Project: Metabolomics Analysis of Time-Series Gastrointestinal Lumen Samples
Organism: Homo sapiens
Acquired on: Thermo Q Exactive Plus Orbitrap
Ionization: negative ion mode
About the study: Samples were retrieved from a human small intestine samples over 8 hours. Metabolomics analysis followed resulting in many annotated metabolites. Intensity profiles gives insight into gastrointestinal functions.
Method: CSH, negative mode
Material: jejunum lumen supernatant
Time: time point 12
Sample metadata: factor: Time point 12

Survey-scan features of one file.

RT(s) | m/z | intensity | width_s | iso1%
126 | 212.055 | 3.8e5 | 13 | -
126 | 163.111 | 2.0e5 | 10 | -
126 | 441.196 | 1.8e5 | 3 | -
126 | 619.419 | 1.4e5 | 2 | -
127 | 301.216 | 1.0e6 | 6 | 21
127 | 423.273 | 1.0e6 | 3 | 32
127 | 114.935 | 1.9e5 | 3 | -
127 | 336.908 | 1.2e5 | 6 | -
127 | 285.221 | 1.8e5 | 4 | -
127 | 370.242 | 1.3e5 | 7 | -
127 | 236.970 | 1.1e5 | 13 | -
128 | 240.869 | 1.1e5 | 3 | -
128 | 223.019 | 1.0e5 | 3 | -
128 | 123.900 | 1.0e5 | 5 | -
128 | 174.952 | 8.4e5 | 15 | -
128 | 463.287 | 4.1e5 | 3 | 32
128 | 292.945 | 1.7e5 | 4 | -
128 | 262.020 | 1.7e5 | 4 | -
128 | 299.005 | 1.3e5 | 4 | -
128 | 647.377 | 1.3e5 | 3 | -
128 | 118.028 | 1.1e5 | 16 | -
128 | 209.933 | 1.1e5 | 2 | -
128 | 445.220 | 1.0e5 | 2 | -
128 | 232.923 | 1.1e6 | 12 | -
128 | 208.933 | 9.6e5 | 4 | -
128 | 173.956 | 4.4e5 | 13 | -
128 | 210.930 | 3.9e5 | 4 | -
128 | 286.911 | 3.7e5 | 2 | -
128 | 368.245 | 3.5e5 | 13 | -
128 | 127.000 | 3.1e5 | 14 | -
128 | 142.977 | 2.7e5 | 5 | -
128 | 234.920 | 2.6e5 | 4 | -
128 | 233.923 | 1.6e5 | 3 | -
128 | 288.908 | 1.5e5 | 2 | -
129 | 232.978 | 3.7e5 | 5 | -
129 | 215.003 | 3.4e5 | 4 | -
129 | 155.945 | 2.8e5 | 5 | -
129 | 469.264 | 2.0e5 | 6 | 23
129 | 202.944 | 1.9e5 | 3 | -
129 | 144.973 | 1.2e5 | 5 | -
